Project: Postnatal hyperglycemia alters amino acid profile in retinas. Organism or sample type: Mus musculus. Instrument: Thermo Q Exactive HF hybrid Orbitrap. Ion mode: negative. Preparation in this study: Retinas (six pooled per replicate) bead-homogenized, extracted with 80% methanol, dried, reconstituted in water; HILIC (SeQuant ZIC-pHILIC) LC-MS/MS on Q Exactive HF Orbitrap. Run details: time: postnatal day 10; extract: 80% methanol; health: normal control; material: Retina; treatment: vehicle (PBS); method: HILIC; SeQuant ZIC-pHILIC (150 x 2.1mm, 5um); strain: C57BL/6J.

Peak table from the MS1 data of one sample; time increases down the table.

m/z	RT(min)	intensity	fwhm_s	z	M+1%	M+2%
214.0725	3.48	7.6e4	9	-	-	-
185.0821	3.48	7.3e4	11	-	-	-
243.0994	3.48	7.1e4	8	-	-	-
188.0568	3.48	7.0e4	9	-	-	-
184.0619	3.48	6.7e4	12	-	-	-
211.0728	3.48	6.6e4	11	-	-	-
164.0819	3.48	6.4e4	5	-	-	-
146.0542	3.48	6.0e4	9	-	-	-
205.0721	3.48	5.7e4	9	-	-	-
203.0929	3.48	5.5e4	12	-	-	-
334.8960	3.48	4.6e4	24	-	-	-
196.0619	3.48	4.4e4	9	-	-	-
113.0636	3.50	4.8e4	5	-	-	-
145.9824	3.50	3.8e4	8	-	-	-
185.1537	3.50	2.4e4	32	-	-	-
124.0003	3.52	7.1e4	7	-	-	-
206.0461	3.52	5.6e4	126	-	-	-
129.0909	3.52	4.6e4	34	-	-	-
628.5190	3.52	3.9e4	9	-	-	-
146.9648	3.52	3.6e4	24	-	-	-
235.9529	3.52	2.9e4	20	-	-	-
113.0718	3.54	6.6e4	11	-	-	-
222.8466	3.54	6.5e4	5	-	-	-
187.0616	3.54	5.3e4	9	-	-	-
156.0556	3.54	4.0e4	8	-	-	-
250.0362	3.54	3.8e4	42	-	-	-
174.0663	3.54	3.3e4	9	-	-	-
193.0721	3.54	2.8e4	8	-	-	-
103.9977	3.57	1.0e5	465	-	-	-
131.0702	3.57	9.3e4	34	-	-	-
135.0439	3.57	9.1e4	20	-	-	-
93.0177	3.57	5.5e4	22	-	-	-
154.9462	3.57	3.6e4	124	-	-	-
248.9727	3.57	1.9e4	30	-	-	-
160.0427	3.59	8.1e4	40	-	-	-
256.2359	3.59	4.3e4	42	-	-	-
179.0105	3.59	2.4e4	8	-	-	-
178.0533	3.61	2.2e4	12	-	-	-
164.0497	3.61	1.7e4	16	-	-	-
127.0388	3.61	1.6e4	64	-	-	-
122.9664	3.63	1.2e5	140	-	-	-
134.9720	3.63	2.8e4	120	-	-	-
116.0705	3.63	1.6e4	19	-	-	-
220.0642	3.65	4.1e4	44	-	-	-
268.9241	3.65	2.2e4	55	-	-	-
92.0205	3.68	9.4e4	30	-	-	-
74.9896	3.68	6.1e4	28	-	-	-
93.0177	3.68	5.7e4	5	-	-	-
134.0058	3.68	3.4e4	15	-	-	-
166.9773	3.68	2.5e4	7	-	-	-
91.0050	3.68	2.4e4	11	-	-	-
184.9670	3.70	6.3e4	46	-	-	-
215.0091	3.70	4.8e4	98	-	-	-
143.0702	3.70	3.9e4	71	-	-	-
206.9491	3.70	2.2e4	15	-	-	-
139.9744	3.70	1.5e4	9	-	-	-
246.9913	3.72	1.0e5	11	1	11	-
91.0365	3.72	2.3e4	22	-	-	-
91.0054	3.72	2.3e4	26	-	-	-
172.9904	3.81	9.3e4	14	-	-	-
107.0550	3.81	2.3e4	22	-	-	-
185.0824	3.86	3.3e4	19	-	-	-
170.0462	3.86	1.6e4	87	-	-	-
106.0204	3.88	5.7e4	14	-	-	-
107.0153	3.90	2.2e4	33	-	-	-
91.0385	3.90	1.7e4	23	-	-	-
128.0164	3.95	7.1e4	33	-	-	-
188.9854	3.95	2.2e4	12	-	-	-
94.9630	3.95	1.7e4	15	-	-	-
152.0376	3.97	3.7e4	23	-	-	-
296.0819	3.99	9.6e4	29	-	-	-
185.0825	3.99	3.3e4	14	-	-	-
135.0301	3.99	3.2e4	63	-	-	-
143.0352	3.99	2.1e4	14	-	-	-
178.0612	3.99	1.5e4	71	-	-	-
131.0201	3.99	1.5e4	33	-	-	-
119.0351	4.02	1.6e4	18	-	-	-
94.9964	4.02	1.5e4	17	-	-	-
106.0598	4.04	5.9e4	8	-	-	-
98.9479	4.04	2.1e4	10	-	-	-
359.0779	4.04	2.0e4	25	-	-	-
107.9329	4.07	8.6e4	24	-	-	-
196.8659	4.07	5.4e4	17	-	-	-
205.8318	4.07	3.2e4	19	-	-	-
214.8322	4.07	2.6e4	17	-	-	-
154.9975	4.07	1.8e4	17	-	-	-
134.8636	4.07	1.8e4	18	-	-	-
194.8677	4.09	6.4e4	18	-	-	-
132.8667	4.09	3.6e4	42	-	-	-
212.8340	4.09	2.7e4	15	-	-	-
203.8682	4.09	1.6e4	11	-	-	-
203.8336	4.11	4.0e4	18	-	-	-
188.0922	4.14	1.9e4	46	-	-	-
84.0273	4.14	1.8e4	91	-	-	-
134.0541	4.16	1.6e4	88	-	-	-
106.0199	4.18	6.3e4	16	-	-	-
97.0396	4.20	7.8e4	93	-	-	-
138.0297	4.20	1.9e4	61	-	-	-
220.9356	4.25	2.1e4	118	-	-	-
133.9905	4.25	2.0e4	13	-	-	-
162.9018	4.27	4.5e4	12	-	-	-
191.0566	4.27	3.0e4	52	-	-	-
164.8989	4.27	2.6e4	15	-	-	-
125.0708	4.27	1.5e4	88	-	-	-
188.0569	4.29	4.1e4	85	-	-	-
214.0727	4.29	3.8e4	86	-	-	-
148.0617	4.29	3.7e4	83	-	-	-
187.0728	4.29	3.0e4	38	-	-	-
98.0348	4.29	2.7e4	98	-	-	-
193.0722	4.29	2.6e4	68	-	-	-
94.0399	4.29	2.2e4	32	-	-	-
154.0611	4.29	2.1e4	102	-	-	-
122.0712	4.29	1.8e4	86	-	-	-
150.0298	4.29	1.7e4	86	-	-	-
143.0352	4.29	1.5e4	12	-	-	-
122.0318	4.38	2.0e4	28	-	-	-
121.0150	4.38	1.6e4	18	-	-	-
106.0594	4.43	6.9e4	18	-	-	-
149.0267	4.43	3.0e4	30	-	-	-
147.0301	4.45	1.9e4	16	-	-	-
304.0783	4.47	8.1e4	25	1	10	-
263.0646	4.47	2.4e4	26	-	-	-
325.0650	4.47	1.9e4	21	-	-	-
303.0570	4.47	1.7e4	18	-	-	-
277.0593	4.49	1.8e4	26	-	-	-
119.0351	4.51	2.0e4	16	-	-	-
82.0287	4.53	7.4e4	94	-	-	-
111.0552	4.55	1.0e5	94	-	-	-
68.0130	4.55	6.9e4	87	-	-	-
80.0242	4.55	2.1e4	87	-	-	-
90.0086	4.58	8.8e4	85	-	-	-
106.0597	4.58	7.2e4	20	-	-	-
185.0825	4.58	4.4e4	42	-	-	-
183.0667	4.58	3.4e4	60	-	-	-
188.0933	4.58	3.2e4	15	-	-	-
196.0620	4.58	3.0e4	71	-	-	-
176.0568	4.58	3.0e4	81	-	-	-
107.0551	4.58	2.6e4	52	-	-	-
255.0996	4.58	2.5e4	80	-	-	-
133.0396	4.58	2.5e4	86	-	-	-
143.0352	4.58	2.5e4	14	-	-	-
147.0302	4.58	2.3e4	8	-	-	-
152.0818	4.58	2.0e4	21	-	-	-
159.0302	4.58	1.9e4	67	-	-	-
242.1043	4.58	1.9e4	27	-	-	-
207.0880	4.58	1.8e4	70	-	-	-
179.0566	4.58	1.8e4	34	-	-	-
146.0461	4.58	1.8e4	60	-	-	-
182.0464	4.58	1.7e4	18	-	-	-
240.0997	4.58	1.6e4	56	-	-	-
147.0303	4.66	2.6e4	21	-	-	-
203.0488	4.69	8.1e4	34	-	-	-
276.9313	4.73	1.8e4	121	-	-	-
150.0341	4.75	6.2e4	28	-	-	-
210.0070	4.75	2.5e4	20	-	-	-
168.0090	4.75	1.9e4	29	-	-	-
248.0784	4.75	1.5e4	24	-	-	-
176.0377	4.82	5.5e4	33	1	21	-
198.9535	4.82	3.0e4	123	-	-	-
174.9538	4.82	2.2e4	62	-	-	-
152.0535	4.82	2.0e4	18	-	-	-
99.0076	4.84	5.9e4	34	-	-	-
306.1556	4.84	3.5e4	35	-	-	-
237.0912	4.84	1.9e4	30	-	-	-
174.0220	4.84	1.6e4	28	-	-	-
113.0345	4.91	4.2e4	24	-	-	-
147.0665	4.93	1.2e5	12	-	-	-
244.1549	4.93	1.8e4	33	-	-	-
143.0353	4.93	1.6e4	17	-	-	-
119.0351	4.93	1.5e4	21	-	-	-
106.0203	4.95	5.1e4	44	-	-	-
135.0301	4.95	2.6e4	24	-	-	-
162.0042	5.00	2.7e4	41	-	-	-
232.1184	5.02	1.7e4	35	-	-	-
146.0600	5.06	2.1e4	22	-	-	-
168.9984	5.06	2.1e4	21	-	-	-
137.0345	5.09	9.4e4	25	-	-	-
144.9743	5.11	1.5e5	177	-	-	-
184.0619	5.13	2.7e4	7	-	-	-
232.9241	5.15	3.3e4	38	-	-	-
194.9390	5.15	2.6e4	132	-	-	-
185.0821	5.15	2.4e4	10	-	-	-
138.0549	5.15	1.8e4	26	-	-	-
106.0206	5.18	3.1e4	10	-	-	-
85.0283	5.23	8.1e4	28	-	-	-
362.0663	5.23	5.2e4	14	-	-	-
156.9420	5.23	1.5e4	86	-	-	-
290.0628	5.25	1.0e5	21	1	10	-
249.0488	5.25	3.7e4	21	-	-	-
263.0437	5.25	3.7e4	20	-	-	-
455.1421	5.25	1.5e4	13	-	-	-
311.0495	5.27	3.2e4	20	-	-	-
202.1075	5.27	1.6e4	31	-	-	-
289.0416	5.32	2.4e4	19	-	-	-
210.0434	5.35	1.8e4	23	-	-	-
93.0177	5.40	3.4e4	10	-	-	-
249.9999	5.42	4.8e4	17	-	-	-
311.9746	5.42	3.4e4	17	-	-	-
204.0658	5.44	1.3e5	18	1	12	-
339.9828	5.44	7.5e4	17	-	-	-
